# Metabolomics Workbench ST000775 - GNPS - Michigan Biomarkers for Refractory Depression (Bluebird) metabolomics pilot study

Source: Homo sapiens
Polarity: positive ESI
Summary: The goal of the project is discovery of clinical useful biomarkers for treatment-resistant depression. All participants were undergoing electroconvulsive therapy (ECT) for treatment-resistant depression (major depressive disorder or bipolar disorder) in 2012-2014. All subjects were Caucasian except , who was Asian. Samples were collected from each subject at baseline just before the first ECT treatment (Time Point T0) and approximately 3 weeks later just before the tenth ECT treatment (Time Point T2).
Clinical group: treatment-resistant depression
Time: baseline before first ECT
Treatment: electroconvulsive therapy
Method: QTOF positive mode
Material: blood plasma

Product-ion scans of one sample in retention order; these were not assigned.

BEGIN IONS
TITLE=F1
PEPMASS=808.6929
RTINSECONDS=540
184.072 115
432.350 85
450.350 21
495.439 43
509.416 70
521.455 78
523.474 39
535.430 150
537.447 44
549.480 27
551.498 27
563.463 101
577.515 25
591.493 41
603.523 27
625.510 62
748.605 999
749.510 69
749.617 49
791.670 75
808.688 567
END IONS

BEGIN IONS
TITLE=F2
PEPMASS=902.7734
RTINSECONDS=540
59.063 106
184.073 34
195.036 260
253.088 999
575.497 57
577.516 72
603.454 47
603.535 54
605.474 37
629.472 139
708.694 169
719.613 37
843.617 146
844.660 30
867.703 65
885.712 64
END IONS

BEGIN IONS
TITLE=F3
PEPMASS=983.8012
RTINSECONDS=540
139.075 23
289.290 34
307.295 31
417.371 37
427.358 38
429.369 67
445.365 979
485.409 51
503.415 125
789.595 35
789.625 69
907.718 21
983.794 999
END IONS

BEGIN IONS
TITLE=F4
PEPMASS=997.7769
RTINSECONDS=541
59.063 19
165.089 9
195.037 9
289.287 8
389.071 8
429.371 359
430.374 34
445.366 126
488.426 19
503.417 16
504.426 11
672.613 7
803.639 9
935.629 12
939.700 14
939.737 12
979.859 15
997.791 999
END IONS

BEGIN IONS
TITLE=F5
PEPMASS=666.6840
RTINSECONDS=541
59.063 111
161.131 6
195.035 6
264.269 26
265.274 7
266.278 14
278.270 7
278.288 15
279.289 10
280.295 12
282.287 7
298.313 16
311.284 17
339.287 5
369.347 153
369.370 10
551.499 10
607.557 38
608.618 11
630.633 15
631.539 33
631.575 17
648.585 7
648.630 52
648.658 117
648.701 19
649.486 11
649.570 49
649.634 69
656.662 15
666.680 999
END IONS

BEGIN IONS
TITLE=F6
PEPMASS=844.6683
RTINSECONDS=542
116.967 50
184.073 146
195.036 999
632.635 69
650.628 26
786.594 262
827.706 29
END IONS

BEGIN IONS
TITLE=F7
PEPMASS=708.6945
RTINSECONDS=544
59.063 140
184.071 5
239.237 6
263.235 9
264.268 15
278.284 10
313.273 7
339.292 9
361.315 7
407.314 18
409.328 65
411.344 127
435.345 192
437.360 65
439.369 6
463.378 34
465.388 8
493.434 9
519.438 8
521.453 45
523.474 17
547.461 8
549.483 269
575.501 97
577.512 16
603.527 23
632.629 30
632.649 13
650.637 30
673.592 10
691.578 11
691.603 6
706.407 6
706.458 8
708.691 999
END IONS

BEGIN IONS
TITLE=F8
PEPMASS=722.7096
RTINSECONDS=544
59.063 120
278.285 9
287.275 5
319.232 6
337.239 5
369.350 73
370.356 13
371.357 9
425.362 24
437.356 6
451.377 21
479.409 9
491.399 7
519.438 9
533.456 15
547.478 7
561.486 12
607.556 6
635.648 13
646.646 32
664.667 9
704.675 13
705.486 10
705.563 12
720.383 6
722.708 999
END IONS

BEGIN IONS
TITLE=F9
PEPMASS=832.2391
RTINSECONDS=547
147.066 11
184.073 29
185.076 10
207.030 9
221.083 48
266.993 6
281.054 67
295.103 13
299.063 7
326.960 9
341.015 37
355.067 210
369.125 5
400.984 12
415.034 34
429.086 35
503.106 42
575.513 9
577.124 19
600.500 11
601.497 6
638.158 23
649.505 17
772.614 9
773.487 7
773.561 8
774.576 20
815.208 9
815.674 6
832.230 999
END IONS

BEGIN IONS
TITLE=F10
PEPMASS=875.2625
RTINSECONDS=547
59.064 104
184.069 6
184.077 8
184.087 8
195.037 44
196.049 5
561.450 13
561.480 27
563.476 22
573.479 13
573.506 18
577.493 7
577.526 18
587.461 14
589.469 23
590.490 18
601.513 14
601.538 14
603.524 14
681.022 15
690.674 10
790.590 5
790.632 11
800.526 5
815.095 16
815.563 24
817.699 32
875.256 999
END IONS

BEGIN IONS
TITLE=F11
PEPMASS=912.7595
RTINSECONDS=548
184.071 14
195.036 48
311.241 8
549.475 16
549.490 11
551.497 13
575.495 105
577.502 9
577.530 9
589.480 17
590.476 19
591.487 22
597.467 11
597.487 28
599.497 126
601.508 35
603.523 16
612.478 12
613.478 59
615.490 168
617.502 37
621.489 18
623.490 15
623.510 9
625.527 19
639.472 16
852.643 12
852.686 11
854.693 82
859.673 14
877.721 193
894.697 9
895.722 131
895.801 11
909.763 9
912.753 999
END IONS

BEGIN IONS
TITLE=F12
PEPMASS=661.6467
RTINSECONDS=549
346.336 96
360.351 102
626.608 999
661.648 40
END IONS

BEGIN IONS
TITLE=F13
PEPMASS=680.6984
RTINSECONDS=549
59.063 148
147.116 30
149.133 16
161.137 18
175.147 21
247.239 14
257.227 15
266.281 17
277.217 18
287.269 14
313.272 22
313.290 27
339.278 15
341.296 22
367.338 98
369.352 666
385.361 17
407.337 18
439.183 18
439.211 15
495.267 136
551.323 139
607.389 173
621.026 15
622.599 15
622.643 58
635.652 22
645.527 40
645.559 231
662.637 31
662.654 60
663.381 15
663.452 525
663.555 19
680.696 999
END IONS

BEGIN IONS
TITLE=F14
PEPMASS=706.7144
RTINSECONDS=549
59.064 167
135.111 12
147.126 19
161.135 17
184.074 163
195.036 24
215.178 21
245.223 16
257.214 11
303.223 12
303.238 30
311.277 25
339.289 161
367.333 43
367.350 20
369.348 245
371.356 10
385.336 141
407.353 121
591.573 13
647.544 45
648.449 62
671.556 68
671.583 294
671.617 73
688.667 64
689.547 64
689.578 28
689.619 92
689.707 74
706.709 999
END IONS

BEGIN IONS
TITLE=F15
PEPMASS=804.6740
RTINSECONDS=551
59.063 9
100.111 6
184.073 88
313.274 10
493.411 6
493.428 14
495.444 42
507.407 6
521.460 22
523.463 6
531.407 20
545.438 5
547.470 5
549.477 9
549.501 6
573.485 70
575.500 163
577.515 83
599.521 6
601.497 6
603.535 33
621.486 57
745.438 9
745.476 57
746.547 7
746.610 28
769.629 9
787.623 11
787.643 7
802.116 7
804.673 999
END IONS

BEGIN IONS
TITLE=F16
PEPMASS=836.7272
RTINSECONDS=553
184.073 18
253.214 8
279.227 10
491.408 9
517.423 15
521.452 29
523.471 130
537.448 280
541.429 9
549.483 265
551.502 10
563.464 394
565.481 164
577.517 66
591.495 250
593.517 12
619.525 20
653.598 10
777.592 10
819.702 100
836.726 999
END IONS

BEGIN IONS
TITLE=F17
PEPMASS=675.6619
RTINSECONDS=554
360.352 544
640.625 999
658.634 34
675.662 124
END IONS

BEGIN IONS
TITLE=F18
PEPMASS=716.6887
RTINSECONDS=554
59.063 359
437.360 13
438.368 13
460.350 15
466.390 10
544.443 9
578.522 15
600.515 10
716.688 999
END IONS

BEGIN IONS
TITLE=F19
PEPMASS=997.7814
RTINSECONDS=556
59.063 25
165.091 16
307.308 17
429.372 690
430.371 129
445.361 182
445.382 44
488.433 55
504.432 28
980.539 15
997.784 999
END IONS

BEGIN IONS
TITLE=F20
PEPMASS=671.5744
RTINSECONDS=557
135.118 29
147.114 28
149.129 29
161.134 43
175.150 21
189.163 31
191.174 20
215.185 25
229.194 35
233.234 26
243.218 26
257.229 26
259.242 29
285.245 34
303.230 101
342.319 40
360.346 55
367.333 45
368.178 28
369.350 999
397.375 29
398.366 27
636.598 266
640.617 45
654.547 44
671.576 860
END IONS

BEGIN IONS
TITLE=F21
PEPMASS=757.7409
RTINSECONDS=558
55.058 9
83.088 14
100.113 330
184.072 14
337.241 122
338.245 85
355.252 25
356.258 20
370.365 12
398.295 12
416.311 8
417.313 11
696.578 20
697.583 378
697.658 14
715.593 16
740.632 8
757.737 999
END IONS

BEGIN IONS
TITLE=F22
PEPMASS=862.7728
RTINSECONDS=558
279.231 47
547.472 45
549.484 800
551.491 20
563.464 757
565.479 481
575.499 543
577.516 45
589.479 999
591.493 561
603.529 80
617.508 360
827.695 31
845.716 425
END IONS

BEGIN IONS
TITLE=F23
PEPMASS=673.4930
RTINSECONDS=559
358.338 153
370.352 32
638.611 999
END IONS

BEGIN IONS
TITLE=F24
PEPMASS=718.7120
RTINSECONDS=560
59.063 999
60.066 126
184.072 85
360.349 82
577.518 37
603.530 79
639.625 26
640.630 531
641.634 221
680.620 336
680.651 46
683.601 40
701.622 65
716.370 28
716.428 28
END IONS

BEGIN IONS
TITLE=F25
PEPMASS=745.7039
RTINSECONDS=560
59.065 43
70.067 10
88.077 245
184.073 11
369.363 36
403.336 56
573.484 22
604.526 50
639.621 31
680.624 32
687.549 33
727.637 33
741.638 42
745.702 999
END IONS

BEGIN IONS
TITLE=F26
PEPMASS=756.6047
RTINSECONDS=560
184.074 16
337.239 186
355.255 33
369.360 12
397.299 15
636.536 8
696.580 388
697.587 18
754.180 9
754.227 9
756.602 999
END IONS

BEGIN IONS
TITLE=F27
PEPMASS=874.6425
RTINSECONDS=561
195.036 105
217.018 458
563.505 21
575.459 38
589.484 28
601.484 49
601.518 20
615.495 24
680.617 999
839.712 22
857.719 133
874.641 925
END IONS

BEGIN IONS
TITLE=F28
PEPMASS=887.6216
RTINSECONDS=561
195.035 189
275.201 25
277.216 39
550.496 25
550.511 21
565.501 21
566.490 42
574.487 36
575.501 51
576.509 196
577.510 58
578.520 127
587.470 104
588.470 168
589.486 30
590.482 114
592.477 31
600.509 48
601.517 36
602.541 29
603.526 34
604.527 50
613.485 177
614.484 322
616.496 40
680.613 28
852.703 33
852.750 20
870.717 999
884.929 26
887.631 86
END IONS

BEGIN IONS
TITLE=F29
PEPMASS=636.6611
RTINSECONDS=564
268.300 222
282.313 9
286.310 36
368.386 85
601.507 12
618.651 323
619.635 10
634.627 10
636.661 999
END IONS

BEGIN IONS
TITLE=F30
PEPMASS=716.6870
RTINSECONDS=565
59.063 313
357.006 9
360.348 20
575.503 8
609.238 7
640.622 65
698.610 7
716.689 999
END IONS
